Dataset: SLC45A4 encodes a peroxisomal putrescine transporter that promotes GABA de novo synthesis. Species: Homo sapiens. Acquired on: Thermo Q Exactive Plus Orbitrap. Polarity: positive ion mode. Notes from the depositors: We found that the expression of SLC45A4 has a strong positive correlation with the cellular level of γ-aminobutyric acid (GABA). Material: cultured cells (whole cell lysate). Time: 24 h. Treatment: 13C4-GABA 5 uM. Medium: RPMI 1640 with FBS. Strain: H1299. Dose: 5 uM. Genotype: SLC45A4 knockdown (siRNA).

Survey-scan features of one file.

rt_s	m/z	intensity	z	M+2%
397	146.019	1.5e7	1	-
397	374.962	1.1e7	1	-
397	538.968	9.0e6	1	-
397	527.489	1.7e6	-	-
397	165.013	1.2e6	-	-
397	434.984	1.1e6	-	-
397	621.975	1.0e6	-	-
397	744.476	5.6e5	-	-
397	867.982	4.9e5	-	-
397	442.949	4.7e5	-	-
397	638.512	4.7e5	-	-
397	765.987	4.3e5	-	-
397	527.974	3.9e5	-	-
397	654.964	3.9e5	-	-
397	650.996	3.8e5	-	-
397	646.983	3.7e5	-	-
397	908.481	3.1e5	-	-
397	535.959	3.1e5	-	-
397	516.986	3.9e6	1	-
397	662.473	7.6e5	-	-
397	796.956	7.2e5	1	-
397	703.475	7.1e5	2	-
397	785.478	5.1e5	-	-
397	605.981	4.8e5	-	-
397	754.998	4.4e5	1	-
397	695.965	4.2e5	2	-
397	879.460	3.2e5	-	-
397	868.955	3.1e5	-	-
397	756.456	3.0e5	-	-
398	456.965	5.0e6	-	-
398	498.468	5.8e5	-	-
398	919.960	4.0e5	-	-
398	890.939	3.5e5	-	-
398	666.945	2.8e5	-	-
398	497.966	2.1e6	1	-
398	826.479	4.5e5	-	-
398	572.962	4.1e5	-	-
398	972.941	3.2e5	-	-
398	551.450	3.0e5	-	-
398	212.972	8.7e5	-	-
398	617.962	3.1e5	-	-
399	270.977	2.1e6	-	-
399	704.952	7.3e5	-	-
399	621.472	6.3e5	-	-
399	633.452	3.4e5	-	-
399	226.987	1.8e7	-	-
399	673.952	1.1e6	-	-
399	509.947	1.0e6	-	-
399	755.955	9.6e5	-	-
399	714.954	8.6e5	2	-
399	644.931	7.9e5	-	-
399	658.962	3.6e5	2	-
400	632.951	1.1e6	-	-
400	622.950	1.0e6	1	-
400	278.943	8.9e5	-	-
400	808.937	8.0e5	-	-
400	767.935	4.5e5	-	-
400	294.963	3.3e5	-	-
400	523.979	3.3e5	-	-
400	950.958	3.1e5	1	-
400	104.959	2.9e5	-	-
400	820.916	2.9e5	-	-
400	521.927	2.8e5	-	-
400	540.947	1.0e6	-	-
400	591.950	1.0e6	-	-
400	550.948	8.9e5	-	-
400	600.968	3.0e5	-	-
400	360.946	7.0e5	-	-
400	493.012	6.1e5	-	-
400	786.954	5.4e5	-	-
400	144.984	4.7e5	-	-
400	849.938	4.0e5	-	-
400	436.962	3.1e5	-	-
401	518.965	1.0e6	-	-
401	603.930	3.8e5	2	-
401	685.933	5.4e5	-	-
401	414.955	3.9e5	-	-
401	496.958	3.8e5	-	-
401	332.951	1.2e6	-	-
401	227.991	8.7e5	-	-
401	562.929	6.5e5	-	-
401	427.990	4.2e5	-	-
402	532.951	4.6e5	-	-
402	706.932	2.9e5	-	-
402	508.990	1.7e6	-	-
402	458.944	6.8e5	-	-
402	614.953	6.0e5	-	-
402	696.956	4.1e5	-	-
402	466.979	3.1e5	-	-
402	778.959	2.8e5	-	-
403	376.941	1.3e6	-	-
403	480.926	6.7e5	-	-
403	128.953	2.2e7	1	1
403	411.009	9.9e5	-	-
403	345.987	5.5e5	-	-
403	398.923	5.4e5	-	-
403	520.944	3.1e5	-	-
403	250.949	3.5e6	1	-
403	304.007	4.0e5	-	-
403	624.929	2.8e5	-	-
403	542.927	2.7e5	-	-
404	294.938	8.3e5	-	-
404	316.920	7.0e5	-	-
404	344.984	5.1e6	-	-
404	210.956	1.8e6	-	-
404	426.987	3.5e6	-	-
404	329.006	1.6e6	-	-
404	378.920	2.9e5	-	-
405	261.109	6.3e5	1	-
405	262.981	6.9e6	1	1
405	302.973	7.4e5	-	-
405	106.972	4.9e5	-	-
405	272.956	4.0e5	-	-
405	299.109	2.7e5	-	-
405	337.104	3.0e5	-	-
405	450.948	2.7e5	-	-
406	223.008	4.1e5	-	-
406	296.918	3.5e5	-	-
406	273.167	3.2e5	-	-
406	144.927	2.7e5	-	-
406	173.078	8.7e5	-	-
406	234.917	7.6e5	-	-
406	249.001	2.9e5	-	-
406	168.946	9.7e5	-	-
406	467.052	4.9e5	1	-
406	323.002	2.7e5	-	-
407	385.049	1.0e6	1	-
407	303.046	3.2e6	1	-
407	409.010	4.5e5	-	-
408	180.978	2.8e6	-	-
408	261.036	1.2e6	1	-
408	461.035	5.1e5	-	-
408	154.058	2.1e6	1	-
408	255.092	1.5e6	1	-
408	337.095	5.7e5	-	-
408	136.048	4.4e5	-	-
408	137.028	3.5e5	-	-
408	383.203	1.4e6	1	4
408	327.008	1.2e6	1	-
408	284.997	3.7e5	-	-
408	176.029	3.1e5	-	-
409	179.033	6.6e5	-	-
409	217.104	5.5e5	-	-
409	305.026	4.0e5	-	-
409	221.044	6.0e6	1	-
409	170.032	3.0e5	-	-
409	139.041	2.2e7	1	-
409	134.019	6.3e5	1	-
410	138.035	1.1e6	-	-
410	379.032	9.2e5	1	-
410	120.070	6.0e5	-	-
410	245.005	5.0e5	-	-
410	220.037	3.2e5	-	-
410	203.223	8.1e5	-	-
410	281.052	4.3e5	-	-
411	132.077	1.9e7	1	-
411	297.030	1.8e6	1	-
411	110.027	6.3e5	-	-
411	136.104	2.8e5	-	-
412	154.047	2.7e5	-	-
412	94.071	3.2e6	-	-
412	90.055	1.5e6	-	-
412	215.027	5.5e5	-	-
412	240.076	3.0e5	1	16
412	95.077	6.6e7	1	-
412	132.066	4.7e6	-	-
412	256.053	1.5e6	1	-
412	93.065	9.2e5	-	-
412	94.081	7.1e5	-	-
412	331.078	5.4e5	1	-
412	199.049	4.3e5	-	-
412	91.052	3.6e5	-	-
413	92.059	5.2e5	-	-
413	98.087	5.0e5	-	-
414	234.071	3.8e5	1	-
414	86.061	2.7e5	-	-
415	275.048	3.1e5	-	-
419	194.122	9.7e5	-	-
419	118.086	2.8e5	-	-
419	151.083	4.2e5	-	-
420	195.128	5.9e6	1	1
420	204.995	3.4e5	-	-
422	72.081	2.0e6	1	-
422	184.045	8.4e5	-	-
422	225.072	7.7e5	-	-
422	89.108	4.2e6	-	-
422	241.049	3.9e6	-	-
422	199.001	1.0e6	-	-
422	166.051	6.7e5	-	-
423	167.048	8.8e5	1	-
423	200.023	6.2e6	1	1
423	200.996	4.0e5	-	-
423	158.996	3.7e5	-	-
423	140.002	8.1e6	1	1
423	185.021	5.7e5	-	-
424	165.051	6.0e6	1	-
424	98.976	6.3e5	-	-
424	260.044	3.4e5	-	-
424	181.028	2.5e7	1	1
424	222.055	2.0e6	1	-
